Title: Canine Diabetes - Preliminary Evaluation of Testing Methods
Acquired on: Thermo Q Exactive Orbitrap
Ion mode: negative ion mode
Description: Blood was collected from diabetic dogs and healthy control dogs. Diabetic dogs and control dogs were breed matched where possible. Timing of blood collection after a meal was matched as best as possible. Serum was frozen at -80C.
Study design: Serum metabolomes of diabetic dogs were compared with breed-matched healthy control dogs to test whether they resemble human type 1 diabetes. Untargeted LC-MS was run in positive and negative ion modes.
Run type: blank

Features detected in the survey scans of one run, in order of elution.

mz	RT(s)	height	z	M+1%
340.859	930	2.6e4	-	-
135.039	930	2.6e4	-	-
149.083	930	2.5e4	-	-
149.055	930	2.2e4	-	-
156.031	931	8.0e4	-	-
237.089	931	7.3e4	-	-
115.030	931	6.2e4	-	-
123.039	931	5.3e4	-	-
176.058	931	4.7e4	-	-
114.010	931	4.6e4	-	-
168.031	931	4.5e4	-	-
181.052	931	4.4e4	-	-
130.029	931	4.3e4	-	-
158.055	931	4.2e4	-	-
117.046	931	4.0e4	-	-
229.084	931	4.0e4	-	-
129.020	931	4.0e4	-	-
209.058	931	3.9e4	-	-
120.044	931	3.8e4	-	-
199.063	931	3.8e4	-	-
144.020	931	3.7e4	-	-
182.057	931	3.7e4	-	-
133.016	931	3.4e4	-	-
102.010	931	3.3e4	-	-
122.072	931	3.1e4	-	-
179.094	931	3.0e4	-	-
151.051	931	2.8e4	-	-
145.015	931	2.8e4	-	-
161.914	931	2.6e4	-	-
214.083	931	2.5e4	-	-
103.018	931	2.5e4	-	-
207.089	931	2.4e4	-	-
151.026	931	2.4e4	-	-
226.073	931	2.3e4	-	-
183.042	931	2.2e4	-	-
208.063	931	2.2e4	-	-
215.069	931	2.2e4	-	-
211.083	931	2.1e4	-	-
801.549	931	2.2e4	-	-
175.887	931	2.2e4	-	-
130.936	932	2.6e4	-	-
217.084	932	3.0e4	-	-
181.073	932	2.2e4	-	-
116.895	932	1.3e5	-	-
90.980	932	3.5e4	-	-
221.849	932	2.8e4	-	-
340.859	933	2.7e4	-	-
293.176	933	2.3e4	-	-
112.040	933	2.1e4	-	-
124.015	933	2.3e4	-	-
223.798	934	3.2e4	-	-
117.061	934	2.2e4	-	-
116.796	934	2.2e4	-	-
116.962	934	1.3e5	-	-
824.544	934	6.8e4	-	-
199.074	934	6.0e4	-	-
201.078	934	5.5e4	-	-
228.089	934	5.0e4	-	-
212.094	934	4.9e4	-	-
188.094	934	4.4e4	-	-
123.031	934	4.1e4	-	-
106.070	934	4.0e4	-	-
229.084	934	3.9e4	-	-
185.047	934	3.8e4	-	-
157.062	934	3.2e4	-	-
142.016	934	3.0e4	-	-
197.058	934	2.9e4	-	-
255.100	934	2.6e4	-	-
235.074	934	2.5e4	-	-
96.020	934	2.5e4	-	-
154.041	934	2.5e4	-	-
217.073	934	2.3e4	-	-
165.019	934	2.3e4	-	-
218.105	934	2.2e4	-	-
212.058	934	2.2e4	-	-
218.962	935	2.2e4	-	-
153.031	935	2.3e4	-	-
212.979	936	3.7e4	-	-
318.779	936	2.9e4	-	-
119.044	936	2.5e4	-	-
269.131	936	2.2e4	-	-
839.600	936	2.1e4	-	-
293.177	936	2.2e4	-	-
362.875	936	3.3e4	-	-
901.509	937	2.1e4	-	-
112.040	937	3.0e4	-	-
329.233	937	2.3e4	-	-
176.859	937	3.2e4	-	-
116.796	937	2.7e4	-	-
204.935	937	2.1e4	-	-
116.963	937	1.2e5	-	-
117.060	937	3.1e4	-	-
806.583	937	2.5e4	-	-
155.046	938	4.3e4	-	-
192.089	938	2.4e4	-	-
175.026	938	2.4e4	-	-
136.015	938	2.2e4	-	-
171.932	938	2.1e4	-	-
180.041	938	2.1e4	-	-
164.083	938	4.6e4	-	-
